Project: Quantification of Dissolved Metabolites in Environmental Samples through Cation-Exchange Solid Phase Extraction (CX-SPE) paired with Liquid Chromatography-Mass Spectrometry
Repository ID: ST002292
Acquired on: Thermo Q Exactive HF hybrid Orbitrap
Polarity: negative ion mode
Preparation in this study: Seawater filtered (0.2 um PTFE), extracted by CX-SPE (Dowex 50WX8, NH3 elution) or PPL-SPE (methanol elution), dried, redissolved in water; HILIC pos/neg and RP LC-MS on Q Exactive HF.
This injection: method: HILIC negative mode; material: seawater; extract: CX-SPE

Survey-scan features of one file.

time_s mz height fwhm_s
911 235.953 7.0e4 34
912 286.912 4.5e4 39
912 76.003 4.2e4 5
912 116.034 4.0e4 32
913 243.100 4.6e4 44
913 154.061 3.8e4 39
915 61.027 6.2e4 24
915 95.975 3.7e4 18
915 122.024 3.6e4 24
916 208.934 1.4e5 51
916 189.041 3.5e4 10
917 264.899 1.6e5 54
917 313.931 3.8e4 14
918 330.871 1.0e5 48
918 232.084 3.8e4 18
919 90.009 1.8e5 5
919 93.008 1.6e5 14
919 121.040 1.3e5 48
919 114.935 8.1e4 9
919 255.100 4.5e4 27
919 199.062 4.3e4 32
919 155.035 3.9e4 20
919 223.073 3.6e4 11
919 211.074 3.6e4 17
920 158.016 3.6e4 54
920 177.041 3.5e4 28
921 243.992 7.0e4 10
923 187.097 3.9e4 57
923 79.029 3.7e4 8
924 241.085 3.9e4 13
924 174.954 8.6e4 70
925 212.017 6.1e4 29
925 155.946 5.2e4 85
925 169.051 3.7e4 8
927 157.011 5.1e4 22
927 230.105 4.4e4 21
927 188.093 3.7e4 29
927 172.051 3.6e4 29
927 229.084 3.5e4 44
927 180.077 3.5e4 15
928 122.035 2.0e5 4
930 141.000 1.2e5 12
930 94.004 4.3e4 6
930 250.037 4.1e4 33
931 192.331 3.6e4 6
932 122.035 1.9e5 6
933 173.957 1.4e5 105
934 141.000 1.3e5 12
934 189.040 1.2e5 11
936 96.987 4.3e4 47
937 114.935 7.2e4 7
939 61.005 3.8e4 16
940 212.133 6.8e4 29
940 195.992 4.5e4 14
941 122.035 2.6e5 13
941 124.051 2.2e5 41
941 212.016 5.2e4 5
942 381.204 4.2e4 14
943 206.046 8.1e4 156
943 125.899 7.0e4 69
944 227.110 4.9e4 23
944 377.983 3.6e4 50
945 141.000 1.3e5 25
945 180.926 4.2e4 33
946 61.001 2.0e5 6
947 175.024 1.5e5 12
950 132.867 6.3e4 24
951 156.894 1.7e5 18
951 123.901 1.4e5 372
951 125.899 6.4e4 10
952 161.893 1.3e5 21
952 164.895 1.2e5 18
952 158.892 1.2e5 17
952 61.017 1.1e5 12
952 236.870 8.6e4 19
952 89.013 7.3e4 15
952 199.073 3.6e4 22
952 112.014 3.5e4 14
953 240.871 2.4e5 18
953 160.892 2.0e5 17
953 234.872 1.5e5 11
953 242.873 1.0e5 17
953 239.871 9.5e4 17
953 318.849 5.8e4 15
954 159.893 2.0e5 17
954 237.871 1.5e5 21
954 114.935 8.1e4 7
954 255.100 4.3e4 22
954 230.105 4.2e4 27
954 315.849 4.1e4 19
954 122.071 3.8e4 27
955 238.870 1.8e5 19
955 157.086 3.6e4 46
957 227.107 6.3e4 25
957 137.046 4.2e4 30
957 176.046 4.0e4 45
957 115.014 4.0e4 42
958 134.864 3.8e4 67
960 114.935 8.5e4 142
961 61.027 6.0e4 36
962 61.002 2.1e5 7
964 109.941 6.5e4 36
964 187.098 3.9e4 28
966 116.982 6.5e4 24
966 258.921 6.3e4 45
967 138.940 3.7e4 53
969 210.078 8.0e4 6
969 125.899 5.5e4 19
969 243.100 5.2e4 7
969 95.975 3.5e4 6
970 272.019 5.9e4 101
971 212.131 6.5e4 37
973 360.889 4.2e4 49
975 195.906 1.9e5 27
976 117.018 2.7e5 16
976 161.009 9.0e4 14
976 192.911 7.3e4 20
977 117.928 2.5e5 27
977 110.939 9.1e4 35
977 212.018 6.8e4 62
977 143.915 6.3e4 21
977 170.027 4.2e4 19
977 138.987 3.6e4 70
977 178.933 3.5e4 45
977 126.019 3.5e4 20
978 61.115 1.5e5 12
978 136.891 7.4e4 21
978 272.884 1.5e5 27
978 114.933 1.2e5 27
978 135.894 3.9e4 22
979 141.000 1.7e5 40
979 99.925 1.3e5 33
979 118.926 6.8e4 24
979 132.039 4.2e4 33
979 215.010 4.2e4 66
980 134.894 2.7e5 23
980 196.903 5.6e4 19
980 158.016 3.5e4 21
982 76.003 1.1e5 16
982 159.030 5.9e4 15
982 203.057 4.8e4 22
982 215.068 4.1e4 29
982 93.017 3.6e4 42
982 155.045 3.6e4 31
983 107.043 2.6e5 69
983 93.008 2.4e5 23
983 172.062 1.4e5 14
983 146.035 1.3e5 15
983 111.019 1.3e5 46
983 173.083 1.1e5 33
983 201.078 1.1e5 15
983 152.046 1.0e5 34
983 166.062 9.8e4 76
983 185.083 8.8e4 20
983 94.004 7.9e4 25
983 196.062 7.6e4 7
983 178.062 7.2e4 17
983 146.054 6.5e4 13
983 227.106 6.2e4 29
983 230.105 5.6e4 24
983 102.055 5.4e4 42
983 199.062 5.1e4 44
983 158.035 4.8e4 37
983 84.044 3.9e4 16
984 174.067 9.4e4 10
984 139.050 9.4e4 34
984 61.017 7.1e4 10
984 211.073 5.6e4 15
984 177.041 5.3e4 33
984 149.054 4.6e4 17
984 139.937 4.4e4 40
984 242.105 4.3e4 18
984 172.070 4.0e4 18
984 153.066 3.8e4 13
985 82.960 4.4e4 39
986 134.071 1.2e5 24
986 212.134 5.9e4 17
986 115.014 5.0e4 35
986 217.073 4.7e4 28
986 226.073 4.2e4 16
987 350.870 4.0e4 29
989 125.071 4.3e4 47
989 167.053 3.5e4 10
991 116.024 1.7e5 16
991 133.040 1.3e5 28
991 119.060 9.0e4 5
991 188.057 8.2e4 19
991 135.030 7.4e4 31
991 137.046 6.9e4 42
991 162.078 6.9e4 37
991 143.035 5.4e4 21
991 164.065 4.8e4 24
991 229.084 4.6e4 22
991 224.094 4.3e4 26
991 141.066 4.2e4 37
991 188.093 4.1e4 29
992 61.001 1.8e5 7
994 136.942 1.5e5 63
994 61.027 6.2e4 22
994 157.011 5.1e4 74
